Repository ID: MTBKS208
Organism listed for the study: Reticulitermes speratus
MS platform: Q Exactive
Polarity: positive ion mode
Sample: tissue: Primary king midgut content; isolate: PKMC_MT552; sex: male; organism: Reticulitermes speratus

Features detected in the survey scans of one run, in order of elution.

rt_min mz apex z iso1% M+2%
2.79 232.1906 3.2e4 - - -
2.79 421.3174 3.1e4 - - -
2.79 476.3067 3.1e4 - - -
2.79 335.9719 2.9e4 - - -
2.79 321.2059 2.8e4 - - -
2.79 341.9241 2.4e4 - - -
2.83 613.1830 4.5e4 1 43 -
2.83 354.9319 3.5e4 - - -
2.83 239.1640 3.0e4 - - -
2.83 233.1533 2.4e4 - - -
2.83 236.9766 2.2e4 - - -
2.83 245.1747 2.2e4 - - -
2.83 483.7924 2.1e4 - - -
2.83 267.9252 2.1e4 - - -
2.83 395.8450 2.1e4 - - -
2.86 468.3043 7.6e4 - - -
2.86 331.9153 3.8e4 - - -
2.86 307.2558 3.7e4 - - -
2.86 373.9628 3.7e4 - - -
2.86 227.2005 3.7e4 - - -
2.86 336.9553 3.1e4 - - -
2.86 272.1967 2.8e4 - - -
2.86 236.1128 2.7e4 - - -
2.86 316.9408 2.6e4 - - -
2.86 265.1794 2.2e4 - - -
2.86 676.2989 2.2e4 - - -
2.88 307.9767 4.6e4 - - -
2.88 302.9344 4.1e4 - - -
2.88 350.9466 3.1e4 - - -
2.92 260.1936 4.2e4 - - -
2.92 687.2019 2.8e4 - - -
2.95 304.1932 4.4e4 - - -
2.95 423.7767 3.8e4 - - -
2.95 515.8093 3.1e4 - - -
2.95 368.8846 2.9e4 - - -
2.95 304.2974 2.6e4 - - -
2.95 254.1830 2.4e4 - - -
2.99 251.0000 2.5e4 - - -
2.99 309.1639 2.4e4 - - -
3.03 328.0113 3.3e4 - - -
3.03 346.0318 2.1e4 - - -
3.07 449.8142 2.4e4 - - -
3.07 420.8606 2.2e4 - - -
3.11 293.9613 3.7e4 - - -
3.13 425.9148 2.3e4 - - -
3.13 240.9302 2.0e4 - - -
3.19 287.2049 3.2e4 - - -
3.19 353.8343 3.2e4 - - -
3.19 241.2161 2.6e4 - - -
3.19 421.8219 2.2e4 - - -
3.23 288.9217 3.0e4 - - -
3.26 224.9563 7.2e4 - - -
3.26 286.1778 5.8e4 - - -
3.26 249.2060 4.1e4 - - -
3.26 224.0117 3.6e4 - - -
3.26 472.8055 2.8e4 - - -
3.26 435.9199 2.2e4 - - -
3.26 417.8467 2.2e4 - - -
3.29 281.2224 9.0e4 - - -
3.29 246.1852 3.2e4 - - -
3.29 302.1520 2.0e4 - - -
3.33 541.2691 2.1e4 - - -
3.42 344.0344 2.0e4 - - -
3.45 251.9391 2.1e4 - - -
3.49 374.8289 3.7e4 - - -
3.49 417.8469 3.1e4 - - -
3.49 460.8743 2.1e4 - - -
3.52 293.2108 2.6e4 - - -
3.52 431.7775 2.5e4 - - -
3.52 275.2005 2.2e4 - - -
3.56 442.8165 2.6e4 - - -
3.56 403.8193 2.4e4 - - -
3.56 310.2375 2.4e4 - - -
3.56 363.9121 2.1e4 - - -
3.56 238.1883 2.0e4 - - -
3.63 304.3084 2.5e4 - - -
3.63 318.1532 2.3e4 - - -
3.66 304.1913 2.5e4 - - -
3.66 784.4907 2.1e4 - - -
3.70 309.1640 2.4e4 - - -
3.70 291.1934 2.4e4 - - -
3.73 254.2115 5.6e4 - - -
3.73 406.8169 4.8e4 - - -
3.73 916.5696 3.6e4 - - -
3.73 835.2392 2.0e4 - - -
3.76 304.9276 2.7e4 - - -
3.76 349.9469 2.4e4 - - -
3.76 653.4150 2.3e4 - - -
3.79 261.9588 7.3e4 - - -
3.79 327.9186 6.7e4 - - -
3.79 382.8375 4.6e4 - - -
3.79 377.8635 3.5e4 - - -
3.79 439.8919 2.8e4 - - -
3.79 503.8082 2.3e4 - - -
3.83 391.9072 2.4e4 - - -
3.83 565.3630 2.4e4 - - -
3.83 316.9867 2.1e4 - - -
3.87 332.9110 4.5e4 - - -
3.87 300.9202 2.1e4 - - -
3.93 379.7506 2.2e4 - - -
3.97 628.1842 6.8e4 - - -
3.97 436.3423 2.2e4 - - -
4.00 334.9594 4.5e4 - - -
4.00 225.1315 2.8e4 - - -
4.00 470.8111 2.3e4 - - -
4.06 375.8629 7.9e4 - - -
4.06 384.8378 4.1e4 - - -
4.06 416.8893 3.4e4 - - -
4.06 226.0121 3.0e4 - - -
4.06 402.8221 3.0e4 - - -
4.06 289.9271 2.1e4 - - -
4.10 352.2514 6.6e4 - - -
4.10 357.8770 5.2e4 - - -
4.10 304.2628 5.2e4 - - -
4.10 318.9436 4.3e4 - - -
4.10 354.8794 3.5e4 - - -
4.10 251.0005 2.1e4 - - -
4.10 376.8294 2.0e4 - - -
4.17 289.8891 3.9e4 - - -
4.17 359.8722 2.4e4 - - -
4.17 290.2690 2.3e4 - - -
4.17 335.2219 2.2e4 - - -
4.20 433.8419 2.1e4 - - -
4.20 676.2984 2.1e4 - - -
4.24 249.9436 4.0e4 - - -
4.28 304.3050 2.6e4 - - -
4.31 277.9388 2.6e4 - - -
4.38 326.9200 4.9e4 - - -
4.38 226.1802 2.7e4 - - -
4.38 499.7653 2.5e4 - - -
4.38 349.9470 2.4e4 - - -
4.38 353.8344 2.1e4 - - -
4.41 275.9381 7.8e4 - - -
4.41 388.8440 3.3e4 - - -
4.41 356.8790 2.4e4 - - -
4.45 362.8784 4.4e4 - - -
4.49 425.1491 7.6e4 - - -
4.49 409.1750 7.1e4 - - -
4.49 421.8221 2.0e4 - - -
4.53 432.2509 5.2e4 - - -
4.56 230.2478 6.8e4 - - -
4.56 277.1798 5.8e4 - - -
4.56 294.2063 5.6e4 - - -
4.56 250.9558 4.5e4 - - -
4.60 240.2321 5.8e4 - - -
4.60 474.8051 2.3e4 - - -
4.67 433.8785 3.3e4 - - -
4.71 251.0467 2.3e4 - - -
4.71 676.2984 2.1e4 - - -
4.74 405.2386 4.5e4 - - -
4.74 410.1936 4.2e4 - - -
4.74 527.8589 2.1e4 - - -
4.83 304.2628 3.3e4 - - -
4.83 386.2538 2.9e4 - - -
4.87 263.9593 2.2e4 - - -
5.01 391.9071 2.1e4 - - -
5.04 416.8890 2.2e4 - - -
5.08 323.9320 2.1e4 - - -
5.11 363.9121 2.2e4 - - -
5.11 250.9723 2.1e4 - - -
5.15 327.0779 5.3e4 1 22 -
5.15 300.9200 2.8e4 - - -
5.15 315.9427 2.3e4 - - -
5.18 370.2951 2.8e4 - - -
5.18 322.0289 2.0e4 - - -
5.22 386.2090 6.2e4 - - -
5.22 332.2795 3.6e4 - - -
5.22 304.2335 3.5e4 - - -
5.25 231.9709 7.5e4 - - -
5.25 316.2845 5.4e4 - - -
5.25 298.2740 4.0e4 - - -
5.32 353.8808 2.1e4 - - -
5.35 443.8506 2.2e4 - - -
5.39 458.8737 4.1e4 - - -
5.42 404.8159 8.6e4 - - -
5.42 361.2010 8.1e4 1 27 -
5.42 318.8867 6.3e4 - - -
5.42 453.2064 3.7e4 - - -
5.42 314.8496 2.7e4 - - -
5.42 450.8254 2.6e4 - - -
5.42 340.9064 2.3e4 - - -
5.42 392.8665 2.2e4 - - -
5.42 327.8811 2.1e4 - - -
5.46 304.2715 2.1e4 - - -
5.49 240.9301 2.7e4 - - -
5.49 289.9538 2.5e4 - - -
5.49 343.1901 2.2e4 - - -
5.49 555.3538 2.1e4 - - -
5.53 237.1640 4.0e4 - - -
5.57 565.3627 2.3e4 - - -
5.59 265.0078 3.6e4 - - -
5.59 272.9377 2.5e4 - - -
5.59 378.2276 2.2e4 - - -
5.62 294.2427 6.5e4 - - -
5.62 347.9025 2.6e4 - - -
5.66 278.2478 8.7e4 1 31 -
5.66 304.2659 4.0e4 - - -
5.66 279.0236 2.6e4 - - -
5.69 401.7637 2.4e4 - - -
5.76 342.8919 2.3e4 - - -
